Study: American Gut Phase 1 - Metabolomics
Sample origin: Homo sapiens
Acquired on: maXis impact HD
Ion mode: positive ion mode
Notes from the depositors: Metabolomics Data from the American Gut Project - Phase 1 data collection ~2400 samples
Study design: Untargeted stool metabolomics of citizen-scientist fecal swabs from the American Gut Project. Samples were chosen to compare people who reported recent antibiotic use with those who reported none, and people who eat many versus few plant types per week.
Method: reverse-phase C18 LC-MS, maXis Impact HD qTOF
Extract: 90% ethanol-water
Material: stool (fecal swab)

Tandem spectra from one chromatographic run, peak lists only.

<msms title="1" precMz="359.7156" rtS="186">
<mzs>89.0598 131.0694 133.0848 134.0899 144.0777 151.0480 166.0871 175.1019 188.1026 211.1212 218.0994 221.1319 232.1296 249.1162 295.1121 337.1812 351.2036 351.6901</mzs>
<intensities>66 14 100 25 77 15 47 17 79 18 33 16 32 15 17 23 63 28</intensities>
</msms>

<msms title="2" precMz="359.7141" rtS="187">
<mzs>89.0591 133.0877 165.0617 165.0985 166.0909 177.1041 186.1479 188.1028 193.0759 210.1174 233.1388 254.1386 303.1134 329.1900 337.1742 340.2157 347.1597 351.1931</mzs>
<intensities>100 46 14 13 38 29 15 27 16 13 23 17 16 20 16 14 16 25</intensities>
</msms>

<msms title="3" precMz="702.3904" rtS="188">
<mzs>85.0674 143.0698 180.1075 206.0499 289.0364 398.2540 415.1716 449.1294 487.1272 503.5456 515.1801 523.2976 586.0552 609.3341 641.5548 654.7978 659.0327 702.3978</mzs>
<intensities>11 7 10 11 7 8 9 8 8 8 8 9 7 9 9 8 8 100</intensities>
</msms>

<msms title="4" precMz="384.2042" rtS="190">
<mzs>89.0577 90.0558 133.0860 144.0767 166.0917 177.1093 188.1147 210.9508 242.9235 305.8538 310.7413 313.0492 321.1960 350.3621 359.6898 381.6832 382.2029 384.2063</mzs>
<intensities>9 2 10 5 3 4 2 2 2 3 2 2 2 2 2 3 5 100</intensities>
</msms>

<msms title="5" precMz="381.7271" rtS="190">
<mzs>87.0440 89.0582 133.0888 144.0791 166.0925 177.1148 188.1045 199.1268 207.0566 210.1208 227.0659 251.0859 254.1373 321.1234 329.1646 362.7265 365.1561 373.2160</mzs>
<intensities>11 100 41 59 29 34 85 11 20 21 17 15 13 13 12 13 16 41</intensities>
</msms>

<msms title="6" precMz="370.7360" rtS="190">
<mzs>80.0544 89.0594 97.8557 102.0704 133.0875 155.1027 177.1126 188.1031 199.1250 220.9809 221.1372 265.1633 297.9892 308.0029 309.1950 313.2048 350.1288 362.2272</mzs>
<intensities>11 100 9 9 76 18 48 14 15 10 25 11 8 9 10 9 8 11</intensities>
</msms>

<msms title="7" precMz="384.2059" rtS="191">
<mzs>89.0650 133.0863 135.0926 144.0779 157.0107 166.0899 186.9920 188.1008 231.1529 250.9582 349.1719 353.1009 363.3668 373.2181 381.2367 381.6995 382.1963 384.2073</mzs>
<intensities>7 3 3 6 3 4 3 7 3 4 3 4 4 6 3 3 5 100</intensities>
</msms>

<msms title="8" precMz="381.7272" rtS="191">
<mzs>89.0582 133.0841 139.0544 144.0799 164.1079 166.0905 177.1106 188.1038 209.0932 210.1156 270.9168 284.1772 337.6773 344.2186 345.3704 351.1977 359.1825 373.2244</mzs>
<intensities>68 36 19 100 20 83 54 94 29 77 22 22 18 23 25 22 28 50</intensities>
</msms>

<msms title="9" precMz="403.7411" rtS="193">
<mzs>89.0596 133.0853 153.0880 166.0904 177.1105 183.0782 188.1030 210.1153 218.1011 221.1411 243.1490 254.1467 276.1528 278.0947 384.2441 395.2254 396.2306 401.1884</mzs>
<intensities>95 100 16 26 44 15 36 51 29 32 24 18 25 19 16 73 39 19</intensities>
</msms>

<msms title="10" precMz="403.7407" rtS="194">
<mzs>89.0581 102.0662 131.0735 133.0855 134.0903 166.0881 177.1118 188.1025 196.0860 205.1212 210.1168 265.0719 271.0921 283.1674 289.1060 347.1902 395.2165 395.7219</mzs>
<intensities>70 24 29 76 29 80 98 88 43 30 100 50 32 23 23 23 44 30</intensities>
</msms>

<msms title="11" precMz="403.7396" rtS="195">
<mzs>89.0606 120.0493 144.0790 145.0741 147.0913 155.0987 177.1078 180.0256 188.0998 199.1332 223.1379 232.1313 254.1495 271.1000 332.2156 344.1866 382.0204 395.2312</mzs>
<intensities>100 21 70 42 28 22 49 26 39 32 30 41 26 33 26 22 23 98</intensities>
</msms>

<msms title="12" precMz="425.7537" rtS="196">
<mzs>87.0449 89.0582 102.0668 133.0871 145.0832 166.0918 177.1127 188.1050 210.1120 211.1156 232.1316 233.0762 276.1604 406.2374 414.7581 417.2449 417.7512 424.2094</mzs>
<intensities>24 100 13 84 13 41 31 36 42 16 42 14 21 34 16 57 19 14</intensities>
</msms>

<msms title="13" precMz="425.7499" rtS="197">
<mzs>89.0599 103.0376 107.0680 133.0873 144.0773 166.0898 167.0968 181.0348 188.0991 199.1203 205.1303 210.1150 232.1289 233.1302 254.1352 291.9005 406.2557 417.2404</mzs>
<intensities>52 23 23 100 61 71 17 13 28 18 16 36 23 14 23 18 16 63</intensities>
</msms>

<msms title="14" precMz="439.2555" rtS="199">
<mzs>89.0590 90.0621 111.0747 133.0847 134.0949 144.0771 155.1016 166.0912 177.1144 178.1154 188.1056 199.1274 210.1183 221.1376 265.1647 276.1539 327.2095 437.2310</mzs>
<intensities>100 12 7 95 8 21 17 51 37 15 42 9 17 9 7 7 7 9</intensities>
</msms>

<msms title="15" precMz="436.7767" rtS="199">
<mzs>89.0579 91.0600 102.0690 131.0658 133.0868 155.0985 166.0907 177.1102 188.1019 210.1156 221.1364 232.1295 254.1467 265.1564 309.1845 428.2641 428.7623 435.2193</mzs>
<intensities>100 7 15 7 85 12 15 26 12 17 42 10 9 7 13 16 9 20</intensities>
</msms>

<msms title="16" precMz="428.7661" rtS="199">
<mzs>80.0558 89.0586 91.0613 103.0377 107.0681 124.0799 133.0855 146.0979 155.0989 156.1036 164.1044 168.1064 177.1141 199.1259 221.1401 243.1496 265.1578 283.1762</mzs>
<intensities>20 83 10 7 10 27 100 13 29 10 13 10 98 9 12 14 9 10</intensities>
</msms>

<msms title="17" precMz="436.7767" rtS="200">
<mzs>87.0436 89.0583 102.0660 124.0811 133.0848 144.0751 159.0986 177.1124 188.0757 188.1049 221.0173 221.1426 229.1389 232.1286 327.1951 434.1866 435.0020 435.2231</mzs>
<intensities>11 100 23 8 66 15 8 58 9 27 10 22 11 11 11 9 9 12</intensities>
</msms>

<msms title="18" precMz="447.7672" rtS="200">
<mzs>89.0590 133.0853 144.0789 177.1113 188.1077 232.1291 243.1509 251.0390 251.0778 298.1342 302.0301 331.1742 420.9621 425.7252 428.2592 439.2619 439.7143 439.7493</mzs>
<intensities>100 91 24 79 44 24 29 14 14 14 18 16 18 14 16 22 16 15</intensities>
</msms>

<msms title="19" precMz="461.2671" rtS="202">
<mzs>89.0585 124.0832 133.0858 144.0780 155.0986 166.0905 175.0984 177.1124 188.1039 199.1274 210.1108 221.1387 232.1304 243.1500 254.1433 265.1646 450.2780 461.2708</mzs>
<intensities>98 13 100 25 9 53 10 58 29 15 17 20 12 13 18 15 10 12</intensities>
</msms>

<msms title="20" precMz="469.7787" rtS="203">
<mzs>89.0601 133.0663 133.0893 144.0768 166.0901 188.1051 195.0944 210.1218 232.1310 234.0738 254.1435 265.1617 298.1650 375.2007 417.2361 450.2769 461.7751 467.1515</mzs>
<intensities>100 23 41 38 52 22 34 21 54 21 32 29 23 20 26 42 38 36</intensities>
</msms>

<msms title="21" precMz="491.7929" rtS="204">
<mzs>89.0581 133.0850 144.0737 166.0948 177.1137 188.0999 199.1301 210.1168 221.1380 232.1272 254.1431 276.1519 277.1591 371.2245 375.2004 483.2845 483.7784 484.7810</mzs>
<intensities>61 52 33 22 40 35 24 63 25 45 33 33 15 17 16 100 27 17</intensities>
</msms>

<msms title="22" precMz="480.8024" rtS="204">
<mzs>89.0586 133.0849 134.0882 144.0777 166.0920 177.1115 188.1067 210.1198 221.1337 232.1277 254.1400 283.1788 353.2243 396.9904 397.2415 458.5301 472.8055 479.2448</mzs>
<intensities>100 47 12 15 14 46 14 13 10 24 11 10 9 10 12 11 11 67</intensities>
</msms>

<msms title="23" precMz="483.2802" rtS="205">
<mzs>89.0591 107.0711 133.0853 144.0783 166.0897 177.1124 178.1144 188.1026 199.1234 210.1155 221.1386 232.1337 243.1519 254.1436 261.1380 265.1637 276.1541 483.2807</mzs>
<intensities>100 11 96 20 36 54 11 39 15 7 17 12 17 12 8 17 13 8</intensities>
</msms>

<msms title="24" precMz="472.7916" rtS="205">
<mzs>80.0521 87.0421 89.0592 102.0678 111.0704 133.0841 134.0832 146.1001 155.0971 174.0762 177.1145 186.1178 193.0494 221.1360 230.1467 353.2239 442.0768 471.2199</mzs>
<intensities>17 11 91 12 13 87 11 36 31 10 100 10 25 16 11 14 12 14</intensities>
</msms>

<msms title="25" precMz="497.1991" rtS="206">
<mzs>80.0551 87.0406 89.0593 90.0622 102.0675 124.0794 133.0852 155.0999 164.1025 177.1122 221.1395 265.1623 279.1494 462.2137 494.2714 494.7724 495.2678 497.2026</mzs>
<intensities>22 13 85 19 19 26 30 26 14 36 26 13 10 11 100 45 17 71</intensities>
</msms>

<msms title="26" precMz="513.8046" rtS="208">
<mzs>89.0578 115.9585 133.0845 134.0918 166.0896 177.1081 178.1171 188.1048 211.0930 232.1282 239.1596 276.1577 380.1451 494.2792 505.2909 505.7985 506.3016 511.1679</mzs>
<intensities>100 29 94 29 28 43 32 95 41 94 41 30 31 32 82 30 33 31</intensities>
</msms>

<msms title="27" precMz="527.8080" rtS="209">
<mzs>89.0593 90.0620 124.0849 133.0848 134.0893 144.0751 155.1014 166.0897 177.1128 188.1048 199.1293 209.1154 210.1171 221.1464 232.1333 254.1428 375.1967 527.8060</mzs>
<intensities>100 17 8 77 11 10 10 27 48 14 10 10 49 20 17 25 16 16</intensities>
</msms>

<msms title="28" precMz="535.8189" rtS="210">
<mzs>87.0426 89.0591 133.0868 144.0771 175.0945 177.1114 188.1055 193.0498 232.1331 254.1411 276.1533 285.0395 298.1645 520.2386 525.3337 527.3057 527.7960 535.8138</mzs>
<intensities>14 78 100 29 13 64 37 47 14 30 16 13 15 18 22 75 22 44</intensities>
</msms>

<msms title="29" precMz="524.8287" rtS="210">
<mzs>87.0451 89.0588 133.0853 134.0874 144.0769 159.1000 161.1167 166.0948 177.1120 188.1039 199.1240 210.1175 221.1418 232.1382 265.1607 479.2424 516.8241 523.2793</mzs>
<intensities>8 93 100 8 22 8 9 12 38 36 12 26 11 19 15 10 9 44</intensities>
</msms>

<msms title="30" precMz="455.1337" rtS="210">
<mzs>133.0646 134.0654 153.0187 154.0220 161.0590 195.0271 271.0570 299.0564 317.0645 318.0653 325.0710 373.1011 391.1197 401.1031 419.1146 420.1120 437.1273 438.1188</mzs>
<intensities>94 7 100 8 8 34 7 10 17 9 6 5 18 6 25 13 12 6</intensities>
</msms>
